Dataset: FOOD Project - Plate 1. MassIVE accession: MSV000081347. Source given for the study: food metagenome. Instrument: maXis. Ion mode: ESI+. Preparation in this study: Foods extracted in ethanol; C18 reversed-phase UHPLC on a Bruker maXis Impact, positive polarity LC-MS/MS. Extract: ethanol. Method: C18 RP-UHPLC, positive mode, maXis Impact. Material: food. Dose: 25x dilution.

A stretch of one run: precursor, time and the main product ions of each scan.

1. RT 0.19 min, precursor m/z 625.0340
(393.9707,2)
(413.9764,1)
(415.9721,1)
(455.9869,2)
(475.9939,2)
(477.9895,4)
(540.0056,10)
(541.0083,1)
(558.0172,4)
(622.0291,100)
(623.0317,17)

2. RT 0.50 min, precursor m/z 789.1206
(119.0478,2)
(151.0753,74)
(152.0780,10)
(168.1014,33)
(169.1066,3)
(365.1046,3)
(444.0711,1)
(540.0034,2)
(621.9149,2)
(622.0282,100)
(623.0302,18)
(624.0357,2)

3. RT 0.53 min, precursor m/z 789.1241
(151.0397,2)
(151.0756,90)
(152.0786,12)
(168.1024,35)
(169.1053,3)
(365.1046,1)
(540.0081,1)
(622.0286,100)
(623.0330,18)
(624.0357,3)

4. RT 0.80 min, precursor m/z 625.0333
(393.9703,2)
(413.9767,1)
(415.9726,1)
(455.9872,2)
(475.9931,2)
(477.9887,4)
(540.0057,10)
(541.0086,1)
(558.0161,3)
(622.0291,100)
(623.0319,18)

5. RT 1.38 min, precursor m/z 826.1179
(146.0600,1)
(188.0707,29)
(189.0747,4)
(203.0534,3)
(205.0973,18)
(206.1009,3)
(540.0004,1)
(622.0287,100)
(623.0326,13)
(624.0357,2)

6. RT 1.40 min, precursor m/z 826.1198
(146.0598,2)
(188.0709,30)
(189.0743,4)
(203.0523,4)
(205.0969,16)
(206.1016,2)
(540.0048,1)
(622.0282,100)
(623.0306,15)
(624.0367,2)
(644.0051,1)

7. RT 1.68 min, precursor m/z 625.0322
(393.9712,2)
(413.9761,1)
(415.9729,1)
(455.9879,2)
(475.9934,2)
(477.9896,4)
(540.0059,10)
(541.0087,1)
(558.0159,3)
(622.0291,100)
(623.0319,18)

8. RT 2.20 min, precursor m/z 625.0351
(331.9543,1)
(393.9707,2)
(413.9770,1)
(415.9729,1)
(455.9875,2)
(475.9935,2)
(477.9899,4)
(540.0061,10)
(541.0079,1)
(558.0167,3)
(622.0294,100)
(623.0317,18)

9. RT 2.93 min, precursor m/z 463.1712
(137.0592,8)
(148.0390,17)
(149.0488,8)
(238.0847,5)
(248.0744,4)
(266.0815,20)
(281.0901,9)
(282.0934,4)
(284.0916,100)
(285.0937,14)
(301.1180,22)
(302.1211,5)
(443.1504,6)

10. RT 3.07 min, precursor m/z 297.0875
(206.0278,5)
(207.0351,12)
(269.0919,66)
(270.0958,12)
(271.1029,7)
(282.0674,5)
(297.0872,100)

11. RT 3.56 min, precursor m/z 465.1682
(137.0611,4)
(151.0751,48)
(166.0892,5)
(177.0545,18)
(178.0576,4)
(194.0807,100)
(195.0833,12)

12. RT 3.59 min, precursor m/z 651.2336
(76.0219,3)
(130.0508,2)
(151.0753,20)
(152.0773,3)
(162.0225,11)
(166.0872,5)
(177.0512,3)
(179.0494,26)
(180.0517,2)
(181.0431,2)
(194.0307,2)
(194.0818,100)
(195.0840,11)
(233.0586,10)
(234.0643,3)
(245.0591,2)
(291.0671,3)
(308.0909,41)
(309.0958,6)
(310.0852,3)
(344.1524,6)
(486.0869,2)

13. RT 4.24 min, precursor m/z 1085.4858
(156.0766,23)
(159.0899,4)
(169.0793,5)
(209.0990,4)
(302.1514,8)
(328.1661,3)
(342.1535,3)
(343.1606,3)
(373.1869,10)
(443.2027,4)
(514.2422,8)
(515.2659,4)
(673.3040,3)
(697.3123,11)
(698.3065,4)
(714.3339,10)
(715.3402,4)
(902.4174,6)
(930.4216,3)
(1068.4720,4)
(1085.4843,100)

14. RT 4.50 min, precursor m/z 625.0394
(393.9707,2)
(413.9770,1)
(415.9720,1)
(455.9876,2)
(475.9939,2)
(477.9895,4)
(540.0065,10)
(541.0095,1)
(558.0167,4)
(622.0291,100)
(623.0319,17)

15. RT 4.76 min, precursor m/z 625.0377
(393.9696,2)
(413.9760,1)
(415.9716,1)
(455.9877,2)
(475.9942,2)
(477.9892,4)
(540.0065,10)
(541.0087,1)
(558.0159,4)
(622.0292,100)
(623.0322,18)

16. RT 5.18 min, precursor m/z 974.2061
(110.0719,13)
(191.1799,42)
(192.1850,11)
(203.1812,30)
(205.1940,23)
(213.1255,34)
(227.1388,18)
(247.1671,28)
(249.1837,16)
(261.1846,13)
(377.0325,32)
(393.3437,10)
(426.2392,15)
(439.3578,100)
(440.3602,40)
(525.2950,9)
(548.2900,19)
(576.2838,29)
(577.2795,11)
(607.3181,13)
(623.3875,11)
(974.2046,78)

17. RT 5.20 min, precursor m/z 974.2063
(110.0718,5)
(149.1334,4)
(179.1793,4)
(189.1654,7)
(191.1788,34)
(192.1821,8)
(203.1783,14)
(205.1955,15)
(213.1281,4)
(217.1940,5)
(235.1711,5)
(247.1691,17)
(249.1862,8)
(359.0244,5)
(377.0304,18)
(393.3554,12)
(439.3563,100)
(440.3623,17)
(441.3669,6)
(623.3915,7)
(857.4252,7)
(974.2042,8)

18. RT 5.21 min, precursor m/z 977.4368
(191.1788,18)
(192.1825,4)
(201.1649,4)
(203.1783,5)
(205.1921,12)
(213.1220,4)
(247.1718,5)
(261.1854,4)
(359.0238,4)
(360.9982,4)
(361.0379,30)
(377.0344,17)
(393.3623,4)
(439.3564,41)
(440.3618,22)
(441.3686,4)
(623.3960,5)
(641.4083,8)
(642.4084,7)
(857.4330,6)
(974.5191,4)
(977.4354,100)

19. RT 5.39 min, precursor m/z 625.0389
(393.9709,2)
(413.9761,1)
(415.9733,1)
(455.9867,2)
(475.9931,2)
(477.9891,4)
(540.0062,10)
(541.0087,1)
(558.0168,3)
(622.0292,100)
(623.0319,18)

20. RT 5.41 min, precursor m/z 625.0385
(393.9697,2)
(413.9763,1)
(415.9728,1)
(455.9861,2)
(475.9921,2)
(477.9899,4)
(540.0061,10)
(541.0087,1)
(558.0165,4)
(622.0291,100)
(623.0319,18)

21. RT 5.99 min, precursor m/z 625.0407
(331.9534,1)
(393.9709,2)
(413.9761,1)
(415.9716,2)
(455.9868,2)
(475.9939,2)
(477.9890,5)
(540.0056,11)
(541.0073,1)
(558.0154,4)
(622.0291,100)
(623.0320,18)

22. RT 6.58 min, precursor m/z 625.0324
(393.9699,2)
(413.9769,1)
(415.9729,1)
(455.9882,2)
(475.9946,2)
(477.9899,4)
(540.0061,10)
(541.0085,1)
(558.0162,4)
(622.0294,100)
(623.0321,18)

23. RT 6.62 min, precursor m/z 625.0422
(331.9534,1)
(393.9699,2)
(413.9765,1)
(415.9718,1)
(455.9871,2)
(475.9937,2)
(477.9893,4)
(540.0055,11)
(541.0059,1)
(558.0164,3)
(622.0291,100)
(623.0315,18)

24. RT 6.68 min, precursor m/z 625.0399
(393.9699,2)
(413.9769,1)
(415.9729,1)
(455.9872,2)
(475.9930,2)
(477.9898,4)
(540.0063,10)
(541.0068,1)
(558.0162,4)
(622.0293,100)
(623.0323,18)

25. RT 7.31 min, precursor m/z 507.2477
(124.9375,8)
(170.9797,49)
(227.0049,11)
(245.0140,5)
(337.2778,4)
(461.2005,13)
(462.2061,4)
(479.2190,9)
(507.2473,100)

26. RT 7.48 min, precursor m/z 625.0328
(331.9537,1)
(393.9705,2)
(413.9762,1)
(415.9730,1)
(455.9876,2)
(475.9940,2)
(477.9901,4)
(540.0068,10)
(541.0088,1)
(558.0180,3)
(622.0293,100)
(623.0318,18)

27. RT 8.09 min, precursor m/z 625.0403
(393.9702,2)
(413.9760,1)
(415.9724,1)
(455.9877,2)
(475.9929,2)
(477.9889,4)
(540.0054,10)
(541.0059,1)
(558.0164,4)
(622.0286,100)
(623.0316,18)

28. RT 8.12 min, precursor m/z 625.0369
(393.9709,2)
(413.9782,1)
(415.9733,1)
(455.9879,2)
(475.9935,2)
(477.9890,4)
(540.0065,10)
(541.0089,1)
(558.0164,4)
(622.0292,100)
(623.0317,18)
